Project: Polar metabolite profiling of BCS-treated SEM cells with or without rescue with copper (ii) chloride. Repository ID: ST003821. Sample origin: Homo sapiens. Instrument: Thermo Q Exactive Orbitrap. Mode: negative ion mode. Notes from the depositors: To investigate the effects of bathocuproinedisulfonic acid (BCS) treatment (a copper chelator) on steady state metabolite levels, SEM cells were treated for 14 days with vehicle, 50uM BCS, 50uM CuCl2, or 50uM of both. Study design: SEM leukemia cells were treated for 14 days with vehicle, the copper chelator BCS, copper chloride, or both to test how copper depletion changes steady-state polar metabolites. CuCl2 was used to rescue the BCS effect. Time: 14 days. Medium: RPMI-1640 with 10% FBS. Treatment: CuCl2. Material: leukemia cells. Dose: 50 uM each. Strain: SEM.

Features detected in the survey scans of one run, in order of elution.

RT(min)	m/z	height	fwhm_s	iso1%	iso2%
1.98	281.176	1.4e5	10	-	-
1.98	243.160	1.3e5	7	-	-
1.98	356.081	1.2e5	6	-	-
1.98	348.191	1.2e5	13	-	-
1.98	301.145	1.1e5	4	-	-
2.00	253.144	3.4e5	10	-	-
2.00	499.100	2.9e5	9	-	-
2.00	319.192	2.3e5	11	-	-
2.00	551.192	2.2e5	9	-	-
2.00	860.617	5.3e5	12	-	-
2.00	872.607	3.9e5	21	46	-
2.00	211.134	3.7e5	12	-	-
2.00	515.990	3.2e5	9	-	-
2.00	337.202	2.9e5	12	-	-
2.00	87.009	2.2e5	94	-	-
2.00	281.139	2.2e5	13	-	-
2.00	225.150	2.0e5	15	-	-
2.00	209.155	2.0e5	9	-	-
2.00	795.562	1.9e5	16	-	-
2.00	485.084	1.8e5	8	-	-
2.00	778.570	1.8e5	9	-	-
2.00	240.007	1.7e5	6	-	-
2.00	365.140	1.6e5	4	-	-
2.00	255.124	1.5e5	12	-	-
2.00	183.139	1.5e5	6	-	-
2.00	285.207	1.5e5	6	-	-
2.00	269.176	1.2e5	6	-	-
2.00	617.478	1.1e5	4	-	-
2.00	376.992	1.1e5	6	-	-
2.02	332.984	6.7e5	9	14	22
2.02	464.315	1.2e5	7	-	-
2.03	376.973	4.7e5	9	28	-
2.03	745.562	3.9e5	34	-	-
2.03	155.108	2.7e5	19	-	-
2.03	834.590	2.3e5	19	-	-
2.03	255.160	2.3e5	8	-	-
2.03	303.161	2.3e5	8	-	-
2.03	213.150	2.3e5	16	-	-
2.03	319.228	2.1e5	9	-	-
2.03	874.623	1.8e5	19	-	-
2.03	349.238	1.6e5	9	-	-
2.03	239.165	1.6e5	6	-	-
2.03	165.092	1.4e5	30	-	-
2.03	307.213	1.4e5	6	-	-
2.03	310.973	1.1e5	3	-	-
2.03	253.108	1.1e5	4	-	-
2.03	339.218	1.1e5	6	-	-
2.05	591.944	1.1e6	9	-	-
2.05	349.203	6.5e5	30	-	-
2.05	262.064	3.7e5	8	-	-
2.05	253.181	3.4e5	9	-	-
2.05	299.166	2.6e5	9	-	-
2.05	295.155	1.9e5	12	-	-
2.05	293.140	1.7e5	15	-	-
2.05	395.020	1.6e5	10	-	-
2.05	270.207	1.5e5	7	-	-
2.05	264.061	1.4e5	5	-	-
2.05	477.079	1.3e5	6	-	-
2.05	386.934	1.2e5	8	-	-
2.05	354.962	1.4e6	8	15	47
2.05	498.289	7.0e5	9	33	-
2.05	331.192	6.5e5	24	-	-
2.05	371.114	5.8e5	7	33	-
2.05	226.181	5.0e5	11	-	-
2.05	347.187	4.9e5	18	-	-
2.05	355.119	4.9e5	11	-	-
2.05	167.038	4.8e5	9	-	-
2.05	317.213	4.8e5	12	25	-
2.05	201.113	4.3e5	25	-	-
2.05	177.092	4.2e5	10	-	-
2.05	351.218	4.2e5	13	-	-
2.05	480.310	3.8e5	6	21	-
2.05	575.950	3.7e5	10	30	18
2.05	327.218	3.5e5	12	27	-
2.05	199.134	2.8e5	21	-	-
2.05	153.092	2.6e5	16	-	-
2.05	313.145	2.4e5	9	-	-
2.05	582.343	2.4e5	9	-	-
2.05	126.012	2.4e5	7	-	-
2.05	267.160	2.2e5	12	-	-
2.05	249.171	1.8e5	30	-	-
2.05	305.140	1.8e5	12	-	-
2.05	323.151	1.6e5	11	-	-
2.05	263.165	1.5e5	12	-	-
2.05	509.182	1.4e5	7	-	-
2.05	237.150	1.4e5	10	-	-
2.05	339.182	1.3e5	10	-	-
2.05	337.109	1.3e5	6	-	-
2.05	130.993	1.3e5	16	-	-
2.05	309.135	1.2e5	4	-	-
2.05	290.024	1.2e5	7	-	-
2.05	301.108	1.2e5	4	-	-
2.05	311.093	1.1e5	7	-	-
2.05	667.192	1.0e5	4	-	-
2.07	357.135	7.1e5	15	22	-
2.07	584.358	6.6e5	9	33	6
2.07	303.948	3.7e5	5	-	-
2.07	555.225	3.1e5	9	33	-
2.07	355.249	2.8e5	10	-	-
2.07	345.172	2.6e5	12	-	-
2.07	593.942	1.4e5	9	-	-
2.07	570.208	1.2e5	9	-	-
2.08	279.045	1.5e6	7	15	-
2.08	149.010	6.1e5	7	-	-
2.08	323.035	5.8e5	7	9	-
2.08	173.118	5.5e5	9	-	-
2.08	221.046	4.4e5	9	-	-
2.08	318.968	3.9e5	9	-	-
2.08	166.041	3.9e5	9	-	-
2.08	163.113	3.8e5	106	-	-
2.08	365.198	3.5e5	27	-	-
2.08	449.049	3.3e5	9	13	-
2.08	553.207	3.3e5	10	39	-
2.08	471.069	3.2e5	9	-	-
2.08	482.255	2.9e5	13	-	-
2.08	592.948	2.8e5	9	-	-
2.08	221.082	2.7e5	18	-	-
2.08	241.145	2.7e5	19	-	-
2.08	301.011	2.4e5	9	-	-
2.08	227.129	2.0e5	11	-	-
2.08	221.155	2.0e5	25	-	-
2.08	305.176	1.7e5	13	-	-
2.08	169.123	1.7e5	21	-	-
2.08	309.062	1.5e5	8	-	-
2.08	282.020	1.5e5	9	-	-
2.08	437.267	1.2e5	7	-	-
2.08	287.129	1.2e5	10	-	-
2.08	319.156	1.2e5	10	-	-
2.08	273.134	1.2e5	9	-	-
2.08	397.018	1.2e5	9	-	-
2.08	832.575	1.2e5	10	-	-
2.08	247.055	1.2e5	9	-	-
2.08	263.129	1.1e5	16	-	-
2.08	331.156	1.1e5	3	-	-
2.10	229.959	2.9e5	12	-	-
2.10	341.197	2.0e5	12	-	-
2.10	249.047	1.5e5	6	-	-
2.10	344.027	8.1e5	7	12	6
2.10	569.205	3.6e5	10	-	-
2.10	215.997	3.1e5	7	-	-
2.10	362.958	2.4e5	10	-	-
2.10	343.119	1.8e5	18	-	-
2.10	210.023	1.5e5	7	-	-
2.10	139.076	1.3e5	12	-	-
2.12	329.176	1.2e6	9	25	-
2.12	329.234	8.5e5	8	17	-
2.12	329.140	5.3e5	9	19	-
2.12	556.328	3.4e5	9	28	-
2.12	557.241	1.7e5	9	32	-
2.12	249.077	1.5e5	7	-	-
2.12	463.064	1.5e5	10	-	-
2.13	214.018	7.0e5	7	-	-
2.13	168.984	5.1e5	9	-	-
2.13	141.092	3.9e5	12	-	-
2.13	184.020	3.3e5	6	-	-
2.13	185.987	2.8e5	7	-	-
2.13	170.986	2.7e5	9	-	-
2.13	209.046	2.6e5	9	-	-
2.13	172.106	2.0e5	16	-	-
2.13	225.113	1.9e5	20	-	-
2.13	127.113	1.6e5	6	-	-
2.13	693.260	1.5e5	12	-	-
2.13	113.061	1.4e5	70	-	-
2.13	263.023	1.4e5	7	-	-
2.13	241.108	1.4e5	10	-	-
2.13	256.029	1.2e5	6	-	-
2.13	252.067	1.1e5	7	-	-
2.15	315.161	1.7e5	12	-	-
2.15	307.113	1.3e5	7	-	-
2.15	559.973	1.1e5	9	-	-
2.15	197.996	1.3e6	9	12	37
2.15	154.006	4.6e5	6	-	-
2.15	224.039	4.3e5	7	-	-
2.15	289.145	2.9e5	12	-	-
2.15	209.010	2.7e5	12	-	-
2.15	136.017	2.1e5	12	-	-
2.15	465.019	2.0e5	8	32	-
2.15	497.182	1.8e5	8	26	-
2.15	167.071	1.6e5	15	-	-
2.15	183.005	1.5e5	9	-	-
2.15	513.177	1.5e5	10	-	-
2.15	482.756	1.4e5	15	72	-
2.15	273.150	1.3e5	15	-	-
2.15	856.614	1.2e5	6	-	-
2.15	291.124	1.2e5	10	-	-
2.15	225.992	1.1e5	4	-	-
2.17	289.932	2.1e5	9	-	-
2.17	389.126	1.6e5	13	23	-
2.17	489.025	1.1e5	9	-	-
2.17	257.140	1.1e5	19	-	-
2.18	195.030	1.8e6	7	-	-
2.18	393.982	1.6e6	8	17	-
2.18	361.166	9.4e5	8	20	-
2.18	571.220	5.2e5	10	38	9
2.18	185.118	3.7e5	25	-	-
2.18	169.098	2.5e5	79	-	-
2.18	349.992	2.3e5	7	-	-
2.18	136.040	2.2e5	12	-	-
2.18	321.001	2.1e5	9	-	-
2.18	155.072	2.1e5	31	-	-
2.18	527.008	1.9e5	12	23	-
2.18	268.028	1.7e5	6	-	-
2.18	197.082	1.6e5	16	-	-
2.18	260.493	1.3e5	9	-	-
2.18	335.041	1.3e5	6	-	-
2.20	275.165	3.4e5	7	9	-
2.20	182.038	1.1e6	9	-	-
2.20	184.017	3.2e5	7	-	-
2.20	184.035	2.9e5	9	-	-
2.20	233.039	1.7e5	9	-	-
2.20	197.118	1.7e5	18	-	-
2.20	126.905	1.5e5	16	-	-
2.20	187.007	1.5e5	7	-	-
2.20	225.077	1.4e5	9	-	-
2.20	197.009	1.4e5	6	-	-
2.20	125.007	1.0e5	6	-	-
2.22	413.064	5.9e5	7	21	9
2.22	448.307	5.6e5	8	34	-
2.22	251.997	2.4e5	6	-	-
2.22	322.074	2.2e5	7	-	-
2.22	369.074	1.0e5	6	-	-
2.23	297.062	1.0e6	7	12	-
2.23	295.898	9.9e5	8	8	32
2.23	178.010	9.3e5	7	-	-
2.23	177.056	5.0e5	12	-	-
2.23	159.103	3.4e5	10	-	-
2.23	366.064	2.6e5	7	37	-
2.23	517.989	2.3e5	10	-	-
2.23	201.981	2.1e5	9	-	-
2.23	150.015	1.9e5	7	-	-
2.23	235.061	1.6e5	12	-	-
2.23	156.012	1.5e5	15	-	-
2.23	356.027	1.5e5	6	-	-
2.23	327.125	1.2e5	18	-	-
2.23	521.994	1.2e5	8	25	57
2.23	261.946	1.2e5	7	-	-
2.23	145.123	1.2e5	7	-	-
2.23	260.050	1.2e5	7	-	-
2.23	131.035	1.1e5	10	-	-
2.25	312.055	7.7e5	8	-	-
2.25	268.065	1.6e5	6	-	-
2.25	145.087	6.5e5	7	-	-
2.25	391.140	3.2e5	7	19	-
2.25	345.099	1.6e5	12	-	-
2.27	359.151	2.8e5	16	-	-
2.27	345.135	1.6e5	10	17	-
2.27	376.050	1.5e5	7	-	-
2.28	375.146	1.3e6	10	27	-
2.28	149.024	1.0e6	9	-	-
2.28	175.098	1.0e6	7	-	-
2.28	207.012	7.3e5	7	-	-
2.28	228.161	5.5e5	6	13	-
2.28	237.125	5.4e5	28	18	-
2.28	182.989	4.7e5	28	-	-
2.28	199.077	3.7e5	9	-	-
2.28	193.014	3.6e5	9	-	-
2.28	317.104	3.2e5	7	20	-
2.28	181.087	2.9e5	10	-	-
2.28	335.114	1.7e5	6	-	-
2.28	191.071	1.6e5	10	-	-
2.28	332.195	1.6e5	19	-	-
2.28	185.028	1.5e5	6	-	-
2.28	514.285	1.2e5	6	-	-
2.28	359.115	1.1e5	10	-	-
2.28	166.051	1.1e5	9	-	-
2.29	515.192	6.1e5	6	36	-
2.30	171.103	1.7e6	19	-	-
2.30	561.971	8.0e5	6	32	16
2.30	182.046	6.7e5	6	-	-
2.30	163.077	5.4e5	10	-	-
2.30	449.049	3.9e5	6	28	-
2.30	127.076	3.0e5	15	-	-
2.30	318.986	2.9e5	6	-	-
2.30	150.020	2.6e5	7	-	-
2.30	431.229	2.3e5	6	14	-
2.30	285.126	2.1e5	6	-	-
2.30	217.043	2.0e5	6	-	-
2.30	135.045	2.0e5	36	-	-
2.30	381.092	1.6e5	4	-	-
2.30	170.028	1.4e5	75	-	-
2.30	513.994	1.4e5	6	-	-
2.30	111.045	1.4e5	24	-	-
2.30	167.108	1.3e5	7	-	-
2.30	203.093	1.1e5	9	-	-
2.30	211.025	1.1e5	13	-	-
2.30	181.051	1.0e5	7	-	-
2.32	291.160	5.4e5	6	24	-
2.32	295.046	4.6e5	6	15	-
2.32	547.955	4.0e5	6	25	-
2.32	313.057	3.3e5	10	17	-
2.32	343.213	2.9e5	14	24	-
2.32	324.055	1.9e5	5	-	-
2.32	245.039	1.3e5	7	-	-
2.32	425.082	1.2e5	6	-	-
2.32	348.067	1.0e5	4	-	-
2.33	197.013	1.1e6	7	-	-
2.33	319.119	1.0e6	6	21	-
2.33	157.087	9.2e5	10	-	-
2.33	239.056	9.0e5	4	16	-
2.33	152.035	7.5e5	9	-	-
2.33	529.997	7.5e5	4	33	-
2.33	443.038	6.6e5	4	24	-
2.33	112.986	6.4e5	37	-	-
2.33	183.103	6.0e5	7	-	-
2.33	271.098	5.4e5	6	19	-
2.33	185.082	4.7e5	21	-	-
2.33	334.051	4.7e5	4	-	-
2.33	243.124	3.8e5	4	-	-
2.33	214.145	3.7e5	4	-	-
2.33	187.098	3.6e5	24	-	-
2.33	336.996	3.1e5	6	7	-
2.33	149.061	3.0e5	6	-	-
2.33	219.023	3.0e5	6	-	-
2.33	199.098	2.9e5	31	-	-
2.33	270.044	2.9e5	4	-	-
2.33	210.023	2.9e5	7	-	-
2.33	232.024	2.9e5	4	-	-
2.33	211.098	2.7e5	24	-	-
2.33	167.017	2.6e5	7	-	-
2.33	367.213	2.3e5	4	-	-
2.33	362.994	2.1e5	9	-	-
2.33	198.990	2.1e5	24	-	-
2.33	359.208	1.9e5	6	-	-
2.33	541.171	1.9e5	4	47	-
2.33	138.002	1.8e5	10	-	-
2.33	215.093	1.7e5	18	-	-
2.33	265.072	1.6e5	7	-	-
2.33	213.114	1.6e5	21	-	-
2.33	256.156	1.5e5	4	-	-
2.33	215.129	1.5e5	12	-	-
2.33	352.222	1.5e5	4	-	-
2.33	147.045	1.4e5	10	-	-
2.33	153.056	1.3e5	6	-	-
2.33	345.229	1.3e5	6	-	-
2.33	319.005	1.3e5	3	-	-
2.33	287.093	1.3e5	7	-	-
2.33	154.087	1.3e5	13	-	-
2.33	581.925	1.2e5	4	-	-
2.33	153.020	1.2e5	15	-	-
2.33	168.082	1.2e5	57	-	-
2.33	466.987	1.2e5	6	-	-
2.33	417.213	1.2e5	4	-	-
2.33	237.135	1.1e5	3	-	-
2.33	357.192	1.1e5	4	-	-
2.33	329.088	1.1e5	4	-	-
2.33	399.049	1.1e5	4	-	-
2.33	227.056	1.1e5	39	-	-
2.33	302.991	1.1e5	6	-	-
2.33	179.071	1.0e5	9	-	-
2.33	298.039	1.0e5	3	-	-
2.33	169.051	1.0e5	35	-	-
2.34	312.996	3.8e5	12	-	-
2.34	549.969	3.7e5	4	-	-
2.34	421.018	3.3e5	3	20	-
2.34	471.992	1.9e5	3	-	-
2.34	526.166	1.9e5	3	-	-
2.34	327.073	1.7e5	6	-	-
2.34	373.992	1.7e5	3	-	-
2.34	419.063	1.5e5	11	-	-
2.34	236.093	1.5e5	4	-	-
2.34	545.974	1.4e5	5	-	-
2.34	351.003	1.3e5	4	-	-
2.34	407.135	1.3e5	6	-	-
2.34	428.002	1.2e5	4	-	-
2.34	383.209	1.1e5	7	-	-
2.34	306.968	1.1e5	6	-	-
2.35	490.881	1.0e6	5	15	19
2.35	261.134	6.0e5	4	-	-
2.35	169.087	4.4e5	31	-	-
2.35	143.071	4.3e5	76	-	-
2.35	325.166	3.4e5	5	19	-
2.35	168.013	3.0e5	16	-	-
2.35	171.066	2.9e5	73	-	-
2.35	254.698	2.6e5	4	-	-
2.35	173.082	2.2e5	59	-	-
2.35	435.033	2.1e5	6	28	-
2.35	131.071	2.0e5	44	-	-
2.35	225.077	1.7e5	20	-	-
2.35	452.970	1.7e5	3	-	-
2.35	434.997	1.7e5	8	-	-
2.35	184.961	1.7e5	4	-	-
2.35	165.067	1.6e5	7	-	-
2.35	531.975	1.6e5	4	-	-
2.35	197.046	1.6e5	18	-	-
2.35	237.052	1.6e5	4	-	-
2.35	213.077	1.5e5	10	-	-
2.35	227.093	1.4e5	12	-	-
2.35	269.067	1.4e5	23	-	-
2.35	201.077	1.4e5	19	-	-
2.35	181.014	1.3e5	19	-	-
2.35	438.973	1.0e5	4	-	-
2.37	429.023	2.5e5	7	26	-
2.37	93.035	1.0e6	16	-	-
2.37	307.046	9.7e5	15	15	-
2.37	367.031	8.3e5	12	17	-
2.37	184.992	1.5e5	27	-	-
2.37	172.098	1.4e5	10	-	-
2.40	166.054	1.6e6	4	-	-
2.40	241.120	1.3e5	7	-	-
2.42	213.964	1.9e5	13	-	-
